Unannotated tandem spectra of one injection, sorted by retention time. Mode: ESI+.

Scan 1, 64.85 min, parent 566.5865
strong (>30%): 267.287
medium (5-30%): 300.366 548.721
weak (<5%): 295.356

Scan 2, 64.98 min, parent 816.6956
strong (>30%): 184.036
medium (5-30%): 185.046 798.911 186.040 757.672
weak (<5%): 798.231 631.802

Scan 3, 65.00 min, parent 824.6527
strong (>30%): 183.994 765.641
medium (5-30%): 683.715 641.673
weak (<5%): 185.022 764.702 781.667

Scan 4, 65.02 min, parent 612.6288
strong (>30%): 262.275 594.735
medium (5-30%): 357.138 595.661 264.306 355.122 356.215 547.785 577.740 554.636
weak (<5%): 169.103 593.854 263.302 358.250

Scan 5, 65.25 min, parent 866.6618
strong (>30%): 496.582 183.956
medium (5-30%): 725.774 807.720 848.876
weak (<5%): 784.731 847.951 808.718 806.832 370.432 683.549 681.622 184.874

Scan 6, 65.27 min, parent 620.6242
strong (>30%): 620.633 251.256 250.253
medium (5-30%): 265.272 602.621 264.269 268.264 252.259 269.267
weak (<5%): 266.285 239.256 238.254 354.372 283.283

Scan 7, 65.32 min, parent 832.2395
strong (>30%): 355.070 221.085 281.051 299.062 149.045
medium (5-30%): 285.010 415.037 341.018 359.029 225.043 239.095 184.074 400.985 344.977

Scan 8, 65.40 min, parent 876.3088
strong (>30%): 251.095 184.073 225.043 223.064
medium (5-30%): 281.051 299.062 149.045 221.084 207.033 734.613 185.077 209.011 355.070 239.095

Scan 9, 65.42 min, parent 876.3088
strong (>30%): 251.017 735.759
medium (5-30%): 206.957 369.079 224.919 371.092 355.009 734.680 223.030 325.098 637.459 816.620 429.129 281.012

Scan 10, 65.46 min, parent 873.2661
strong (>30%): 813.674 184.005 687.651 814.650 854.930
medium (5-30%): 855.884 688.788 599.603 812.813 689.732 497.743 829.857 731.704 504.508

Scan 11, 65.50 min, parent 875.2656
strong (>30%): 831.677 733.771 832.662 734.792 816.658
medium (5-30%): 637.524 184.031 857.776 601.641 815.799 856.927 690.747 815.102 639.433

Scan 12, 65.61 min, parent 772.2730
strong (>30%): 184.073 221.084 225.043 149.045
medium (5-30%): 239.095 281.051 299.062 295.103 207.033 355.070 369.122 147.066 167.055

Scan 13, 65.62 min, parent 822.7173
strong (>30%): 264.269 184.074
medium (5-30%): 252.269 282.279
weak (<5%): 644.671

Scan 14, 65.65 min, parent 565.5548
strong (>30%): 309.299 547.604 537.603 253.306 536.675 291.262 297.218
medium (5-30%): 546.615 169.068 371.433 183.093 141.023 239.172 155.112

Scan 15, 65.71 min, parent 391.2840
strong (>30%): 279.144 149.002
medium (5-30%): 113.044 166.980 261.048 71.020 373.426

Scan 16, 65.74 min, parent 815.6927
strong (>30%): 184.001
medium (5-30%): 797.810 185.013
weak (<5%): 186.002

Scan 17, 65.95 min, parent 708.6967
strong (>30%): 650.722 632.777 663.598
medium (5-30%): 652.725 690.794 691.822 409.482 603.724 651.753 184.057 621.807
weak (<5%): 575.737 407.361 662.728

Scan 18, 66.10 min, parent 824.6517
strong (>30%): 183.988 765.669
medium (5-30%): 781.642 683.684 764.734 641.699

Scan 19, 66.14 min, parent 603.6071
strong (>30%): 585.719
medium (5-30%): 421.437 379.385 407.473 463.542 519.618 393.446 351.380 477.549 365.450 337.378 323.359 449.516 252.283

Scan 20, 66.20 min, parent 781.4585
strong (>30%): 407.458 389.450
medium (5-30%): 764.414 340.042

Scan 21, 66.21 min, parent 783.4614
strong (>30%): 184.073 146.982 599.500
medium (5-30%): 600.506 723.493 577.510 724.493 578.520
weak (<5%): 95.086 341.999 248.178 700.159 699.549 610.967

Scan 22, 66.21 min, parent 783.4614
strong (>30%): 723.589 407.501 408.483 409.461 724.599 766.550 389.452 390.456 765.561
medium (5-30%): 183.943 342.092 599.629 340.033 341.082

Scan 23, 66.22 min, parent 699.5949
strong (>30%): 429.355 357.326 681.617
medium (5-30%): 375.308 269.237

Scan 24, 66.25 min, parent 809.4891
strong (>30%): 184.073 626.584 146.982
medium (5-30%): 125.000 586.593 750.579 185.077

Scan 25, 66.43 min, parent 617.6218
strong (>30%): 599.764
medium (5-30%): 281.294 393.449 323.391 351.399 407.469 309.330 295.272 561.697 337.384 267.285 421.499 477.549 519.672

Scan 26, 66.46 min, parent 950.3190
strong (>30%): 251.095 225.043 223.064 221.084 252.096
medium (5-30%): 149.045 226.043 281.051 224.064 207.032 299.062 239.095 184.073 222.085

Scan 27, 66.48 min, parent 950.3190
strong (>30%): 251.095 225.043 223.064 221.084
medium (5-30%): 281.051 299.062 149.045 207.032 239.095 355.070 209.012 184.073
weak (<5%): 177.076 341.017

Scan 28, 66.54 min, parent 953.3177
strong (>30%): 251.095 223.064 225.043 252.095 221.084 184.073 253.092
medium (5-30%): 226.043 224.064 149.045 227.039 207.031 299.060 239.095

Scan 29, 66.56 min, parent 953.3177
strong (>30%): 250.999 936.004 253.077 934.985 252.016 893.791 892.851
medium (5-30%): 894.784 222.953 221.136 906.856 895.782 876.869 225.039

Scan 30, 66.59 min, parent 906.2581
strong (>30%): 355.070 341.018 359.029 221.085 149.045 281.051 225.043 299.062 285.010
medium (5-30%): 429.089 239.095 415.037 400.985 266.999

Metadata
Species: Homo sapiens
Mass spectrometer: LTQ Orbitrap Velos
Method: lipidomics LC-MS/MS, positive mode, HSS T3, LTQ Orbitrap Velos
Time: 0 h
Material: primary lung fibroblasts
Treatment: icMERS-CoV infection
Study: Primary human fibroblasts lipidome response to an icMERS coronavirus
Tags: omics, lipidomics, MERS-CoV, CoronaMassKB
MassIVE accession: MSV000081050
